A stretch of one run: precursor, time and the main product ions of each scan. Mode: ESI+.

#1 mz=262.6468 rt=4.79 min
strong (>30%): 233.1283 224.1241 196.0930 261.1295 107.0849 183.1004 206.1052 159.1173 177.0774 210.1109 251.1396 189.0867 160.0707 259.1416 217.0780 232.1195 243.1329
medium (5-30%): 125.0951 169.0718 215.1163 253.9969 147.1134 245.0598 83.0878 118.9902 180.0286 187.0835 167.0719 201.1035 242.1323 254.1391 170.0864 137.0932 238.0747

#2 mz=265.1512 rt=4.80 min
strong (>30%): 233.1270 224.1235 215.1181 206.1116 170.0783 263.1502 251.1404 242.1315 254.1393
medium (5-30%): 131.0859 107.0863 224.8442 213.1630 133.0985 187.1419 203.0833 236.1304 223.1148 137.0598 183.0924 225.1238 107.9739 168.0906 253.9091 255.2110 177.0893 181.1231 200.0988 169.0724 185.0452 139.0617 151.0730

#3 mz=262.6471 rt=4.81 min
strong (>30%): 224.1256 233.1281 250.1327 242.1327 254.1464 215.1196 251.1354 240.1163 129.0700
medium (5-30%): 171.1196 245.1147 236.1321 183.0907 165.0765 231.0619 191.1005 261.1313 207.1121 223.9886 109.0992 219.1097 255.1515 255.1975 261.0886 98.9523 259.1404 187.1077 198.0428 249.0802 251.0924 121.1023 150.1055 174.0901 222.1032 130.0856 171.0301

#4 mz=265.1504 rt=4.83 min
strong (>30%): 254.1431 215.1166 224.1216 233.1271 242.1362 175.0266 223.1114 245.1476 251.1387
medium (5-30%): 236.1293 170.0758 263.1462 236.1475 247.1646 121.0998 218.1146 207.0706 232.1241 185.0999 194.0952 201.1589 233.8298 152.0660 85.0307 178.0594 198.1173 131.0857 219.1804 235.7433 115.9638 130.0658 151.0442 185.0562 255.2167

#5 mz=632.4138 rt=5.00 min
strong (>30%): 632.4135 355.2611 465.2559 373.2724 447.2430 429.2305 356.2655
medium (5-30%): 159.1139 303.1678 614.9084 614.4136 411.2282 448.2421 374.2717 623.9200 629.3738 133.1019 195.1398 314.2177 431.2546 466.2268 483.2572 630.3763 225.1590 611.8226 613.4053 449.2480 161.1295 181.1226 411.7656 387.4693 465.2066 173.1358 451.7580 605.3955 255.1742

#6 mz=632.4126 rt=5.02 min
strong (>30%): 632.4133 355.2632 373.2712 447.2361 465.2487 429.2271
medium (5-30%): 374.2765 445.2283 481.2444 356.2655 173.1325 623.4140 411.2236 463.2324 448.2479 630.3395 613.3908 427.2172 303.1727 499.2620 629.3754 466.2567 180.0982 337.2534 313.2319 145.1032 482.2469 614.9069 254.2066 605.9082 630.2932 287.2053 451.2425 629.3221 233.1529 395.4154

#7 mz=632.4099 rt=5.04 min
strong (>30%): 355.2617 373.2744 463.2351 445.2231 481.2443 630.3952 632.4088 427.2127 630.8961 482.2464
medium (5-30%): 446.2296 629.3921 426.2540 447.2463 465.2533 356.2631 429.2332 353.2431 371.2572 374.2766 335.2328 629.8911 354.2480 389.2717 337.2529 621.3997 464.2352 372.2581 428.2195 159.1157 411.2150 409.2100 622.8957 345.1814 426.7592 614.4008

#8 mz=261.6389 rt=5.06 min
strong (>30%): 241.1266 250.1323 232.1212 223.1127
medium (5-30%): 191.1004 175.1487 241.2943 214.1136 239.1774
weak (<5%): 176.0864 215.1129 130.0776 184.0923 221.0888 223.8185 139.0076 175.0826 209.1332 113.9621 199.1455 217.0338 128.0648 173.1319 241.2116 243.0525 195.1115 205.0947 233.1270 250.0338 159.0375 182.0997 231.1725 180.0749 194.1087 231.0988 126.0225

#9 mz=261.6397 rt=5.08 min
strong (>30%): 232.1199 241.1268 250.1301 214.1120 223.1169
medium (5-30%): 231.0895 259.1370 191.1154 241.0995 249.1314 121.1052 158.0672 211.1177 123.0130 152.9996 117.0728 151.0746 213.0822 246.1450 202.0944 163.0594 220.1258 177.0209 224.1247 175.0528 235.1261 141.0701 169.0981 228.1793 231.7945 257.1884

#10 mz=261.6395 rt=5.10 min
strong (>30%): 241.1248 232.1193 223.1158 250.1271
medium (5-30%): 214.1108 242.1348 223.0568 204.0432 148.0686 131.0173 189.0865 201.1095 213.1698 234.1029 180.0603 164.0575 188.1195 230.0669 231.7536 146.0597 170.0877 122.0677 164.0826 169.0674 185.0895 199.1313 218.1228 223.2526 245.0786 169.1028 171.0301 182.0879 95.0824 137.0404 244.2121 85.0589

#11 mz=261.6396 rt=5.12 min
strong (>30%): 232.1212 241.1227 250.1303 223.1124
medium (5-30%): 214.1136 241.0430 205.1079 237.0839 202.1565 225.1720 109.1014 119.0837 178.0830 192.9172 147.0787 208.1057 143.0695 237.1218 123.0122 133.0461 182.0738 185.0959 194.0972 144.9787 192.0908 149.0119 206.0600 243.1932 109.0612 169.0976 195.0851 236.0751 181.0998 219.0911 247.0696 249.1205

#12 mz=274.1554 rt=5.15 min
strong (>30%): 224.1251 176.0720
medium (5-30%): 263.1478 233.1389 209.1220 109.0989 241.1198 189.2121 237.1550 175.0188 152.1044 153.1280 85.0693 225.1279 234.1265 167.0443 185.0468 262.1489 269.0958 136.0459 223.0990 256.1628 199.0610 180.0827 215.1195 105.0330 218.1600 245.0919 173.1330 225.1643 134.0651 185.1288 214.1052 121.1002 223.1506 235.1078

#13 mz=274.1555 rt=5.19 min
strong (>30%): 224.1221 263.1488 223.1169
medium (5-30%): 200.1104 225.1251 233.1235 145.1042 272.1558 209.1117 217.1911 121.1023 216.1161 256.1567 215.0967 233.7766 190.0896 214.1004 251.0923 254.1418 161.1338 91.0528 101.0603 215.1190 107.0865 253.1203 181.1110 252.1246 205.0910 264.7892 154.9942 185.0869 184.2049 269.0961 165.0218

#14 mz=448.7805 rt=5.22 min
strong (>30%): 447.2375 446.2844 437.2726 429.2299 446.7814 419.2625
medium (5-30%): 428.2725 437.7744 355.2653 159.1164 373.2707 430.2279 119.0885 418.2459 356.2621 436.7679 173.1324 448.7773 413.3080 419.7559 427.2609 436.2646 149.1302 389.2671 371.2590 438.2815 445.2244 410.2580 414.3040 211.1471 411.2125 81.0724 163.1105 412.2225 171.1125 209.1174

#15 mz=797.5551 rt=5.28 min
strong (>30%): 371.2560 353.2453 389.2656
medium (5-30%): 355.2627 372.2586 391.2808 373.2662 390.2711 389.1927 354.2517 387.2449 356.2668 311.1980 391.2069 391.2334
weak (<5%): 239.1761 243.1353 393.1914 337.2546 227.1379 159.1155 245.1539 392.2879 401.2113 431.2711 185.1270 253.1915 277.2147 335.2359 387.1963

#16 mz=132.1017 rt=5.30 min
strong (>30%): 86.0974 132.1024

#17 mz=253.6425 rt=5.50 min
strong (>30%): 224.1250 242.1348 251.1387 215.1191 169.0738 187.0954 206.1097 233.1277 241.1283
medium (5-30%): 225.1273 81.0749 176.0805 164.0580 87.0469 157.0755 181.9984 185.1329 208.1164 235.1266 183.0883 211.1062 237.0852 151.1384 179.0882 201.0589 213.0491 223.0440 79.0531 251.7207 131.0843 225.0416 159.1194 219.0640 245.1442 99.0833 209.0699

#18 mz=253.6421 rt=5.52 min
strong (>30%): 242.1329 233.1269 224.1238
medium (5-30%): 215.1179 245.1362 225.1249 213.0938 235.2744 241.1560 151.0034 241.1180 97.1011 170.0803 182.0641 193.0361 203.0959 206.1158 112.9579 199.1365 217.1532 169.8750 227.1740 222.1096 159.0296 203.1761 205.0562 242.0714

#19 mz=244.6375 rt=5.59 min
strong (>30%): 242.1358 233.1292 224.1242
medium (5-30%): 215.1213 206.1153 81.0712 170.0773
weak (<5%): 233.0729 207.0516 157.0184 169.0708 145.1018 234.1323 177.0846 174.0980 107.0836 172.1259 159.1154 202.8667 222.1105 203.0611 189.0583 223.9213 225.1329

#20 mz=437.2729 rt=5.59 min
strong (>30%): 355.2612 356.2689 427.1933 437.2767 409.1837
medium (5-30%): 400.2349 419.2695 247.1759 407.1797 131.0849 400.7294 373.2762 255.2131 410.1817 435.2802 221.1571 204.1716 435.3251 213.1636 408.2406 399.3135 401.2560 417.3408 408.1795 411.2202 319.2113 189.1202 246.1946 409.2520 227.1857 238.0336 345.1280 410.7547 165.0880 170.0746 354.2071

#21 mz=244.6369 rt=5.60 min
strong (>30%): 242.1353 233.1285 224.1241
medium (5-30%): 170.0732 215.1164 95.0840 197.1086
weak (<5%): 183.0845 176.0798 206.1176 81.0716 150.9119 117.0710 196.0910 235.1219 133.1041 175.0407 183.1121 202.1302 233.8535

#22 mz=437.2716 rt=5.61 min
strong (>30%): 355.2627
medium (5-30%): 427.1947 409.1800 435.2514 356.2600 391.7336 407.1624 428.2627 409.7396 418.2306 353.1997 373.2712 410.2407 419.2499 135.1209 119.0838 335.1891 207.1456 227.1260 381.3293 359.1512 400.7311 401.2297 182.1083 227.1769 245.1521 411.2118 338.2206 391.2237 402.2542 145.1010 230.0761 330.1020 161.0955 405.1677 285.1591

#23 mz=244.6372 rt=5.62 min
strong (>30%): 242.1335 233.1272 224.1234
medium (5-30%): 215.1191 206.1097 243.1346 161.0697 191.0955 239.1810 196.0965 235.1293
weak (<5%): 169.0846 215.0615 225.0515 199.1433 233.2830 174.0697 185.1348 177.0851 197.1021 186.7803 156.0708 199.2132 180.0769

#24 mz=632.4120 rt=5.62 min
strong (>30%): 355.2617 465.2521 632.4138
medium (5-30%): 447.2426 373.2705 356.2643 623.4070 411.2198 429.2329 623.9144 466.2542 393.2081 624.4109 374.2720 483.2612 245.1514 428.7711 391.2763
weak (<5%): 213.1633 430.2293 299.1347 614.9088 337.2545 261.1847 605.8954 273.1833 448.2413 605.3951 247.1636 183.1124 394.2134 357.2694

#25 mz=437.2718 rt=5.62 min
strong (>30%): 355.2591 427.1945 356.2728
medium (5-30%): 409.1788 408.1668 145.0999 373.2809 391.2302 418.2593 435.3009 374.2822 405.1560 227.1404 305.1014 199.1466 428.2004 147.0771 369.1140 409.2361 400.2263 130.0847 428.2705 328.1415 430.2321 429.2248 404.2670 185.1359 401.2409 187.1596 399.8118 405.2871 335.1931 418.2267 213.1096 237.1614 410.1885

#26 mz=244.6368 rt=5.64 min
strong (>30%): 242.1331 233.1297 224.1230
medium (5-30%): 183.0851 215.1224
weak (<5%): 206.1068 234.1278 131.0839 169.0621 188.0897 156.9952 221.2438

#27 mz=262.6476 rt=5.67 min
strong (>30%): 242.1340 224.1229 233.1293
medium (5-30%): 251.1400 215.1199 197.1093 169.1019 196.0940 206.1091 202.9791 261.1266 183.0844 218.2208 161.1288 178.0937 145.0986 188.0939 245.1375 137.0332 254.1390 115.9818 163.0675 171.1152 142.0150
weak (<5%): 187.0388 242.7617 119.0870 193.0815 245.0789 121.1067 176.0806 128.0626 135.1182 227.0971 231.0873 259.1195

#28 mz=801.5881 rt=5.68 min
strong (>30%): 355.2628 373.2729
medium (5-30%): 356.2652 374.2764 391.2817 337.2513 213.1619 392.2878
weak (<5%): 357.2705 227.1795 245.1531 261.1830 801.5986 159.1149 391.2083 254.1995 375.2794

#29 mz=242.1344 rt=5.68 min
strong (>30%): 233.1302 224.1246 242.1355
medium (5-30%): 157.0970 177.0840 178.0961 206.8468 215.1145 206.1141 240.1256 234.1249 107.0872 199.9490 120.0855 146.0501 170.0846 145.1029 239.0543 199.1514 150.0651 152.0647 203.0959 226.1674 147.1158 167.0676 197.1073 219.1105 222.1182 194.0356
weak (<5%): 185.0489

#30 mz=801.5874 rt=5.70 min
strong (>30%): 355.2616 373.2727
medium (5-30%): 356.2663 391.2805 374.2775 801.5925 392.2863
weak (<5%): 357.2729 161.1318 337.2522 159.1193 245.1501 338.2527 213.1617

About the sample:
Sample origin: Mus musculus
MS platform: maXis
Preparation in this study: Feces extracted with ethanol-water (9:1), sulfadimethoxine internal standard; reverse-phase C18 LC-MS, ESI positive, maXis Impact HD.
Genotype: Iga knockout
Strain: FVB
Antibiotics: none
Method: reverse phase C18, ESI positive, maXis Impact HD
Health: FVB, NASH driven HCC, no IgA
Material: feces
Extract: ethanol-water (9:1)
Time: 5 months
Treatment: high-fat diet
Dataset: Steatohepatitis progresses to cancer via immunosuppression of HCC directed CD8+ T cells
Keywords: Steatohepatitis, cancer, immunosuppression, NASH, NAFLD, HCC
